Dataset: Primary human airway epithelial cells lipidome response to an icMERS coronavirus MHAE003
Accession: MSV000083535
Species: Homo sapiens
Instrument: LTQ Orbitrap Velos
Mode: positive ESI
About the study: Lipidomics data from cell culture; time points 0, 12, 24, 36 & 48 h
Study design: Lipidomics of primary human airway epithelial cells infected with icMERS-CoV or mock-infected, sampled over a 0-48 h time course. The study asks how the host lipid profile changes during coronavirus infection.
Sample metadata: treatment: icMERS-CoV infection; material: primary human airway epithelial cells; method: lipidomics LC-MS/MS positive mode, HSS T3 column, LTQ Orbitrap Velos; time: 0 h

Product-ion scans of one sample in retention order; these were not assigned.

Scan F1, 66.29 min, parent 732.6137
102.985 ... 136 / 120.995 ... 378 / 125.000 ... 44 / 184.073 ... 1000

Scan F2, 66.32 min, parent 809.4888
331.234 ... 72 / 337.361 ... 69 / 391.415 ... 74 / 471.695 ... 73 / 475.257 ... 94 / 487.544 ... 62 / 497.849 ... 103 / 524.728 ... 157 / 535.766 ... 83 / 537.849 ... 79 / 550.705 ... 94 / 571.666 ... 70 / 625.836 ... 63 / 627.748 ... 77 / 655.623 ... 71 / 664.030 ... 74 / 683.962 ... 72 / 684.976 ... 201 / 685.957 ... 83 / 688.008 ... 64 / 697.736 ... 150 / 711.885 ... 345 / 749.935 ... 171 / 750.850 ... 1000 / 751.948 ... 73 / 752.763 ... 99 / 753.821 ... 782 / 756.162 ... 98 / 764.012 ... 129 / 765.980 ... 210 / 766.983 ... 297 / 774.858 ... 72 / 777.981 ... 66 / 791.357 ... 567 / 792.104 ... 796 / 793.137 ... 84

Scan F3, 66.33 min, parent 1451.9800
95.086 ... 48 / 135.117 ... 45 / 256.958 ... 96 / 274.969 ... 1000 / 275.972 ... 82 / 575.502 ... 175 / 576.504 ... 211 / 577.506 ... 73 / 601.518 ... 132 / 602.522 ... 202 / 603.527 ... 101 / 604.535 ... 41

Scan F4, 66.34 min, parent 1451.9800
573.685 ... 72 / 574.703 ... 90 / 575.684 ... 294 / 576.759 ... 273 / 577.785 ... 80 / 601.684 ... 280 / 602.709 ... 295 / 603.725 ... 133 / 604.751 ... 83 / 832.832 ... 47 / 847.730 ... 183 / 848.756 ... 258 / 849.735 ... 778 / 850.723 ... 887 / 851.725 ... 267 / 858.697 ... 53 / 875.750 ... 724 / 876.741 ... 1000 / 877.740 ... 464 / 878.767 ... 225 / 879.769 ... 90 / 904.737 ... 48

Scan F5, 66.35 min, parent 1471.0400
540.397 ... 171 / 543.451 ... 153 / 547.774 ... 159 / 574.667 ... 286 / 595.442 ... 156 / 765.033 ... 223 / 853.817 ... 188 / 865.781 ... 297 / 866.946 ... 156 / 867.823 ... 193 / 868.871 ... 138 / 875.670 ... 202 / 876.800 ... 639 / 877.760 ... 380 / 878.693 ... 374 / 879.719 ... 429 / 880.923 ... 474 / 895.727 ... 1000 / 897.167 ... 273 / 897.819 ... 400 / 898.654 ... 282 / 1085.513 ... 175 / 1108.879 ... 173 / 1214.179 ... 164 / 1216.010 ... 258 / 1217.245 ... 170 / 1330.641 ... 176 / 1339.479 ... 211 / 1345.507 ... 291 / 1380.770 ... 211 / 1389.826 ... 163 / 1410.785 ... 200 / 1425.216 ... 180 / 1426.559 ... 228 / 1452.680 ... 213 / 1453.507 ... 543

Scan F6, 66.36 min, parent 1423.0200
548.826 ... 113 / 573.871 ... 311 / 574.766 ... 103 / 575.749 ... 224 / 576.851 ... 178 / 602.737 ... 168 / 661.178 ... 45 / 804.929 ... 51 / 808.867 ... 42 / 821.727 ... 153 / 822.663 ... 119 / 823.626 ... 62 / 847.799 ... 690 / 848.742 ... 1000 / 849.806 ... 727 / 850.717 ... 403 / 875.695 ... 290 / 876.733 ... 334 / 879.117 ... 62 / 1083.398 ... 84 / 1088.254 ... 46 / 1160.083 ... 41 / 1297.675 ... 54 / 1404.432 ... 80

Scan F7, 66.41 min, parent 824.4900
184.171 ... 328 / 462.710 ... 148 / 490.826 ... 46 / 512.905 ... 57 / 514.610 ... 55 / 524.861 ... 55 / 537.656 ... 56 / 548.700 ... 47 / 550.620 ... 274 / 551.606 ... 160 / 553.561 ... 60 / 565.705 ... 65 / 578.594 ... 50 / 579.705 ... 219 / 590.832 ... 49 / 637.986 ... 46 / 640.943 ... 46 / 654.818 ... 57 / 683.833 ... 214 / 697.907 ... 64 / 706.645 ... 75 / 708.024 ... 68 / 761.975 ... 64 / 765.128 ... 240 / 765.818 ... 497 / 766.912 ... 100 / 768.783 ... 109 / 775.134 ... 52 / 779.084 ... 48 / 780.846 ... 158 / 781.902 ... 161 / 788.862 ... 114 / 792.896 ... 50 / 806.120 ... 290 / 806.974 ... 1000 / 807.835 ... 224

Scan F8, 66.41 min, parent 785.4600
184.212 ... 521 / 342.176 ... 169 / 343.232 ... 50 / 344.189 ... 46 / 389.748 ... 108 / 410.677 ... 100 / 517.684 ... 48 / 577.860 ... 67 / 698.914 ... 72 / 725.842 ... 101 / 727.077 ... 49 / 727.931 ... 65 / 750.037 ... 128 / 767.015 ... 398 / 767.987 ... 1000 / 768.816 ... 340

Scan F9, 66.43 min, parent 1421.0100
292.036 ... 194 / 412.979 ... 174 / 435.524 ... 250 / 445.986 ... 178 / 502.917 ... 462 / 527.648 ... 299 / 549.635 ... 498 / 573.686 ... 366 / 575.702 ... 383 / 603.954 ... 439 / 791.185 ... 266 / 846.148 ... 345 / 846.752 ... 540 / 847.910 ... 499 / 848.750 ... 1000 / 853.796 ... 625 / 855.800 ... 822 / 858.783 ... 276 / 872.715 ... 917 / 873.762 ... 282 / 878.777 ... 383 / 900.124 ... 384 / 992.772 ... 576 / 1089.738 ... 185 / 1119.053 ... 375 / 1128.318 ... 226 / 1151.521 ... 200 / 1196.384 ... 659 / 1207.317 ... 260 / 1261.247 ... 310 / 1262.072 ... 236 / 1264.199 ... 177 / 1304.580 ... 313 / 1367.164 ... 226 / 1402.613 ... 182 / 1413.106 ... 256

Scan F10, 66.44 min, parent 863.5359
184.195 ... 47 / 276.080 ... 43 / 464.765 ... 45 / 480.662 ... 56 / 485.685 ... 41 / 524.778 ... 56 / 535.777 ... 44 / 548.830 ... 51 / 551.832 ... 50 / 564.896 ... 232 / 575.910 ... 57 / 576.655 ... 42 / 581.585 ... 72 / 589.760 ... 231 / 590.855 ... 64 / 591.797 ... 75 / 605.898 ... 64 / 607.954 ... 50 / 683.044 ... 206 / 683.992 ... 123 / 700.960 ... 48 / 748.998 ... 49 / 749.976 ... 44 / 776.769 ... 53 / 787.934 ... 57 / 803.156 ... 80 / 804.121 ... 167 / 804.917 ... 1000 / 805.764 ... 138 / 818.018 ... 69 / 819.058 ... 70 / 831.874 ... 43 / 845.024 ... 222 / 846.008 ... 473 / 846.985 ... 202

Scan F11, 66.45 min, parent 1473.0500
573.787 ... 53 / 575.732 ... 129 / 601.792 ... 111 / 602.777 ... 50 / 603.974 ... 78 / 715.675 ... 54 / 743.710 ... 119 / 744.886 ... 59 / 825.760 ... 56 / 844.789 ... 43 / 851.880 ... 127 / 852.741 ... 92 / 853.797 ... 549 / 854.813 ... 350 / 869.683 ... 349 / 870.793 ... 115 / 871.732 ... 859 / 872.753 ... 594 / 879.846 ... 652 / 880.840 ... 485 / 881.855 ... 127 / 882.876 ... 72 / 897.717 ... 1000 / 898.701 ... 605 / 899.854 ... 325 / 900.886 ... 164 / 907.756 ... 45 / 1191.136 ... 54 / 1219.260 ... 62 / 1427.249 ... 57 / 1454.654 ... 49

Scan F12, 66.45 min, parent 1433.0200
367.270 ... 377 / 547.676 ... 202 / 576.699 ... 546 / 601.666 ... 219 / 603.855 ... 207 / 697.777 ... 214 / 714.303 ... 189 / 743.187 ... 380 / 744.040 ... 250 / 826.830 ... 487 / 827.627 ... 269 / 830.927 ... 571 / 841.876 ... 259 / 844.692 ... 188 / 849.744 ... 386 / 850.730 ... 202 / 852.853 ... 287 / 853.930 ... 235 / 857.724 ... 810 / 860.649 ... 334 / 886.561 ... 1000 / 910.021 ... 189 / 948.906 ... 253 / 987.215 ... 376 / 1062.198 ... 288 / 1124.425 ... 245 / 1142.154 ... 299 / 1227.521 ... 431 / 1260.432 ... 181 / 1270.094 ... 298 / 1285.422 ... 326 / 1315.179 ... 328 / 1374.392 ... 642 / 1396.508 ... 465 / 1414.513 ... 427 / 1415.420 ... 873

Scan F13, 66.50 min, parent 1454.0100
573.812 ... 66 / 574.745 ... 176 / 575.786 ... 161 / 576.806 ... 274 / 577.777 ... 220 / 578.817 ... 55 / 601.844 ... 151 / 602.780 ... 264 / 603.767 ... 277 / 604.703 ... 117 / 605.827 ... 84 / 823.859 ... 55 / 831.915 ... 79 / 833.746 ... 57 / 847.615 ... 119 / 848.923 ... 51 / 849.788 ... 323 / 850.780 ... 736 / 851.744 ... 1000 / 852.823 ... 528 / 853.766 ... 146 / 865.694 ... 156 / 875.072 ... 47 / 875.812 ... 178 / 876.773 ... 655 / 877.829 ... 676 / 878.802 ... 720 / 879.780 ... 546 / 880.813 ... 97 / 1436.584 ... 89

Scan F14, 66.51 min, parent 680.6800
95.086 ... 79 / 97.101 ... 49 / 109.101 ... 46 / 266.284 ... 155 / 267.288 ... 160 / 284.295 ... 265 / 285.298 ... 287 / 286.301 ... 71 / 292.300 ... 90 / 293.304 ... 79 / 294.313 ... 45 / 295.319 ... 52 / 303.309 ... 41 / 310.310 ... 101 / 311.314 ... 85 / 312.327 ... 72 / 313.329 ... 94 / 328.321 ... 125 / 329.325 ... 113 / 352.393 ... 127 / 368.389 ... 183 / 643.658 ... 75 / 644.652 ... 76 / 661.668 ... 757 / 662.665 ... 1000 / 662.762 ... 95

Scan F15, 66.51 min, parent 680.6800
662.021 ... 1000 / 662.974 ... 654

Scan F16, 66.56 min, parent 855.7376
184.060 ... 474 / 185.073 ... 57 / 501.715 ... 46 / 525.685 ... 48 / 543.727 ... 57 / 545.807 ... 46 / 571.705 ... 41 / 573.689 ... 144 / 589.740 ... 45 / 599.707 ... 639 / 601.804 ... 136 / 615.674 ... 41 / 627.806 ... 43 / 714.965 ... 367 / 742.149 ... 48 / 744.026 ... 76 / 758.066 ... 51 / 771.883 ... 64 / 795.903 ... 100 / 796.992 ... 101 / 797.892 ... 61 / 812.134 ... 42 / 837.291 ... 156 / 838.057 ... 1000 / 839.119 ... 68

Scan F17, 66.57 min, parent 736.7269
184.190 ... 106 / 465.529 ... 1000 / 467.564 ... 136 / 491.509 ... 63 / 493.597 ... 413 / 494.601 ... 53 / 519.616 ... 324 / 520.871 ... 62 / 521.706 ... 41 / 547.657 ... 469 / 575.727 ... 225 / 624.998 ... 46 / 673.895 ... 50 / 676.938 ... 78 / 678.930 ... 112 / 701.675 ... 672 / 718.244 ... 123 / 718.963 ... 550 / 719.970 ... 681

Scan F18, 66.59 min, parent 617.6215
179.214 ... 49 / 239.285 ... 63 / 449.662 ... 100 / 463.653 ... 107 / 491.746 ... 87 / 501.711 ... 40 / 505.673 ... 75 / 519.823 ... 67 / 533.843 ... 87 / 543.800 ... 60 / 547.799 ... 78 / 559.880 ... 52 / 561.855 ... 113 / 571.874 ... 82 / 575.898 ... 41 / 581.944 ... 88 / 598.945 ... 47 / 599.849 ... 1000 / 600.845 ... 58

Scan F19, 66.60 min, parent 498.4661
339.382 ... 5 / 498.466 ... 1000

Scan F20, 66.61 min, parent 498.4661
479.807 ... 980 / 480.578 ... 1000

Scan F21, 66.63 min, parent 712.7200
469.680 ... 200 / 494.669 ... 213 / 496.727 ... 48 / 521.720 ... 79 / 522.687 ... 262 / 523.671 ... 354 / 549.710 ... 172 / 550.741 ... 647 / 551.741 ... 1000 / 580.940 ... 132 / 581.971 ... 92 / 612.006 ... 49 / 630.033 ... 54 / 653.951 ... 102 / 654.901 ... 143 / 655.773 ... 238 / 656.827 ... 433 / 677.954 ... 53 / 693.922 ... 188 / 694.910 ... 431 / 695.841 ... 396

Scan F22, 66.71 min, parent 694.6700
631.942 ... 59 / 636.842 ... 59 / 637.768 ... 99 / 638.756 ... 238 / 639.737 ... 50 / 658.967 ... 53 / 659.911 ... 61 / 675.940 ... 148 / 676.947 ... 1000 / 677.901 ... 301

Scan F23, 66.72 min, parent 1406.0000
370.727 ... 156 / 435.428 ... 144 / 549.618 ... 199 / 603.927 ... 162 / 643.536 ... 198 / 661.831 ... 251 / 709.932 ... 150 / 751.666 ... 141 / 794.091 ... 240 / 818.029 ... 203 / 827.788 ... 135 / 831.926 ... 198 / 833.853 ... 361 / 847.792 ... 136 / 856.941 ... 130 / 858.966 ... 146 / 859.978 ... 196 / 871.907 ... 471 / 895.807 ... 141 / 916.119 ... 144 / 917.347 ... 198 / 932.312 ... 495 / 1066.975 ... 127 / 1209.394 ... 275 / 1244.512 ... 201 / 1252.682 ... 161 / 1261.133 ... 187 / 1288.402 ... 196 / 1312.814 ... 144 / 1314.104 ... 169 / 1334.107 ... 148 / 1369.466 ... 135 / 1374.565 ... 165 / 1387.173 ... 150 / 1387.805 ... 176 / 1389.007 ... 1000

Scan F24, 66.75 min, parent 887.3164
541.821 ... 44 / 547.731 ... 57 / 549.781 ... 86 / 563.723 ... 51 / 573.823 ... 64 / 576.457 ... 74 / 587.692 ... 153 / 589.842 ... 55 / 603.861 ... 50 / 605.919 ... 56 / 613.702 ... 129 / 615.708 ... 84 / 617.773 ... 119 / 630.722 ... 51 / 631.837 ... 44 / 632.647 ... 68 / 702.968 ... 84 / 769.018 ... 46 / 771.072 ... 72 / 772.187 ... 46 / 786.229 ... 56 / 799.903 ... 155 / 800.982 ... 76 / 813.148 ... 44 / 824.288 ... 44 / 826.426 ... 68 / 827.401 ... 217 / 828.132 ... 63 / 842.180 ... 106 / 843.767 ... 71 / 844.795 ... 50 / 852.464 ... 207 / 856.149 ... 59 / 869.101 ... 913 / 870.023 ... 1000 / 871.112 ... 171

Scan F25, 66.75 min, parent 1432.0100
283.735 ... 274 / 428.791 ... 205 / 575.768 ... 320 / 605.774 ... 191 / 714.799 ... 207 / 765.451 ... 173 / 805.936 ... 310 / 822.055 ... 782 / 829.135 ... 176 / 831.923 ... 529 / 835.446 ... 317 / 849.865 ... 214 / 852.888 ... 361 / 853.802 ... 664 / 857.357 ... 613 / 871.786 ... 578 / 879.842 ... 199 / 883.722 ... 435 / 944.217 ... 201 / 988.210 ... 576 / 1069.551 ... 344 / 1093.675 ... 252 / 1147.430 ... 289 / 1159.998 ... 362 / 1167.058 ... 577 / 1228.584 ... 264 / 1231.989 ... 172 / 1292.241 ... 227 / 1315.271 ... 176 / 1372.508 ... 570 / 1374.883 ... 186 / 1377.846 ... 273 / 1387.376 ... 453 / 1391.250 ... 169 / 1401.140 ... 229 / 1414.076 ... 1000

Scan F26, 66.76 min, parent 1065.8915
433.447 ... 71 / 456.449 ... 40 / 473.487 ... 101 / 505.521 ... 620 / 561.698 ... 229 / 825.891 ... 74 / 994.121 ... 136 / 1017.131 ... 46 / 1034.177 ... 1000

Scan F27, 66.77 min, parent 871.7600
184.112 ... 1000 / 184.979 ... 109 / 615.703 ... 81 / 686.855 ... 91 / 853.036 ... 73 / 854.040 ... 469

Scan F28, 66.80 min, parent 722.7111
453.659 ... 150 / 481.795 ... 81 / 646.941 ... 148 / 664.891 ... 441 / 687.076 ... 103 / 688.043 ... 69 / 704.034 ... 117 / 704.965 ... 1000 / 705.879 ... 329

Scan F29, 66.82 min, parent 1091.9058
433.452 ... 63 / 456.440 ... 41 / 473.504 ... 84 / 505.508 ... 556 / 587.717 ... 254 / 728.720 ... 43 / 825.927 ... 84 / 1020.097 ... 146 / 1043.171 ... 54 / 1060.149 ... 1000

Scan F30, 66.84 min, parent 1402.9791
331.746 ... 189 / 465.369 ... 459 / 550.815 ... 181 / 551.838 ... 217 / 576.695 ... 239 / 669.789 ... 525 / 697.820 ... 245 / 793.966 ... 417 / 811.724 ... 313 / 826.868 ... 182 / 842.776 ... 592 / 852.187 ... 758 / 853.588 ... 383 / 874.305 ... 259 / 888.898 ... 461 / 967.231 ... 837 / 978.487 ... 1000 / 1025.219 ... 214 / 1027.623 ... 461 / 1040.033 ... 154 / 1083.980 ... 418 / 1102.194 ... 258 / 1105.167 ... 287 / 1120.255 ... 177 / 1163.937 ... 226 / 1217.575 ... 155 / 1294.410 ... 365 / 1297.996 ... 319 / 1312.391 ... 164 / 1360.758 ... 596 / 1370.600 ... 295 / 1372.527 ... 253 / 1373.175 ... 149 / 1386.426 ... 567 / 1387.254 ... 201 / 1396.755 ... 228

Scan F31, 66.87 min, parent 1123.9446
257.310 ... 86 / 508.876 ... 84 / 513.563 ... 129 / 519.604 ... 151 / 520.567 ... 284 / 521.598 ... 131 / 522.689 ... 182 / 523.547 ... 182 / 524.943 ... 197 / 532.887 ... 81 / 536.534 ... 79 / 538.511 ... 120 / 547.747 ... 106 / 548.625 ... 214 / 563.632 ... 84 / 564.613 ... 184 / 588.859 ... 88 / 590.870 ... 81 / 600.858 ... 364 / 602.501 ... 96 / 628.650 ... 94 / 686.354 ... 196 / 713.668 ... 98 / 741.677 ... 76 / 815.815 ... 126 / 1020.350 ... 135 / 1052.277 ... 131 / 1060.237 ... 182 / 1064.619 ... 118 / 1066.467 ... 97 / 1074.521 ... 194 / 1092.375 ... 1000 / 1096.430 ... 90 / 1106.303 ... 737 / 1107.190 ... 210 / 1115.638 ... 132

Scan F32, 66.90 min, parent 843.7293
184.214 ... 1000 / 658.886 ... 118 / 826.019 ... 439

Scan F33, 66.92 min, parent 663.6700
551.554 ... 130 / 607.546 ... 1000 / 608.322 ... 56 / 645.854 ... 183 / 646.949 ... 48

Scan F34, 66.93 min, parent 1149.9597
513.686 ... 62 / 520.645 ... 42 / 521.629 ... 60 / 522.612 ... 504 / 523.610 ... 296 / 538.584 ... 51 / 545.709 ... 166 / 546.578 ... 64 / 547.640 ... 243 / 548.592 ... 72 / 550.750 ... 44 / 561.682 ... 49 / 562.295 ... 50 / 563.745 ... 73 / 564.659 ... 137 / 565.751 ... 53 / 567.745 ... 123 / 576.820 ... 64 / 589.763 ... 62 / 644.873 ... 50 / 699.634 ... 54 / 771.969 ... 57 / 813.817 ... 90 / 940.000 ... 54 / 987.155 ... 49 / 1038.223 ... 64 / 1078.268 ... 111 / 1086.314 ... 61 / 1090.256 ... 102 / 1092.227 ... 109 / 1094.495 ... 46 / 1118.326 ... 1000 / 1123.611 ... 50 / 1132.169 ... 388 / 1133.338 ... 47 / 1136.746 ... 71

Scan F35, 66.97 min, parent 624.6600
568.902 ... 77 / 571.899 ... 72 / 578.928 ... 65 / 589.841 ... 332 / 605.971 ... 107 / 606.915 ... 1000 / 607.915 ... 259

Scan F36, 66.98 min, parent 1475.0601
575.797 ... 198 / 576.821 ... 108 / 603.807 ... 111 / 604.809 ... 70 / 717.897 ... 56 / 853.775 ... 697 / 854.782 ... 340 / 871.706 ... 1000 / 872.708 ... 497 / 873.750 ... 56 / 874.921 ... 52 / 881.769 ... 671 / 882.782 ... 395 / 899.836 ... 999 / 900.757 ... 609 / 1193.095 ... 53 / 1220.112 ... 55 / 1457.567 ... 45

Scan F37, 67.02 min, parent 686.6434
355.148 ... 56 / 357.326 ... 72 / 429.319 ... 174 / 430.264 ... 140 / 431.262 ... 349 / 432.346 ... 53 / 523.761 ... 100 / 546.766 ... 40 / 581.832 ... 79 / 609.868 ... 87 / 627.878 ... 81 / 628.887 ... 131 / 640.866 ... 42 / 644.876 ... 64 / 651.177 ... 68 / 651.851 ... 282 / 654.964 ... 48 / 667.940 ... 345 / 668.922 ... 1000 / 669.869 ... 561

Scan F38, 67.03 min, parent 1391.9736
383.276 ... 165 / 511.109 ... 142 / 550.861 ... 152 / 561.812 ... 185 / 590.891 ... 157 / 605.700 ... 180 / 627.764 ... 141 / 633.883 ... 177 / 688.284 ... 193 / 690.118 ... 145 / 690.930 ... 187 / 751.938 ... 185 / 765.958 ... 195 / 781.723 ... 538 / 789.179 ... 243 / 790.921 ... 375 / 806.762 ... 159 / 808.176 ... 166 / 808.874 ... 212 / 816.734 ... 148 / 847.049 ... 152 / 893.095 ... 163 / 996.403 ... 214 / 1008.300 ... 172 / 1020.715 ... 154 / 1212.665 ... 155 / 1224.284 ... 148 / 1302.333 ... 393 / 1332.548 ... 166 / 1333.464 ... 359 / 1344.720 ... 137 / 1348.136 ... 176 / 1360.984 ... 221 / 1374.719 ... 796 / 1375.591 ... 1000 / 1379.934 ... 322

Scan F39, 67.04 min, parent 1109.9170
473.517 ... 68 / 505.576 ... 328 / 506.605 ... 211 / 533.581 ... 74 / 534.565 ... 53 / 561.691 ... 41 / 605.854 ... 67 / 606.766 ... 115 / 1039.268 ... 113 / 1062.276 ... 119 / 1079.187 ... 1000 / 1093.457 ... 52

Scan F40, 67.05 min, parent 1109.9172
433.474 ... 41 / 473.523 ... 97 / 505.591 ... 465 / 533.600 ... 121 / 561.737 ... 60 / 577.720 ... 46 / 605.806 ... 202 / 1038.136 ... 167 / 1061.216 ... 146 / 1078.203 ... 1000
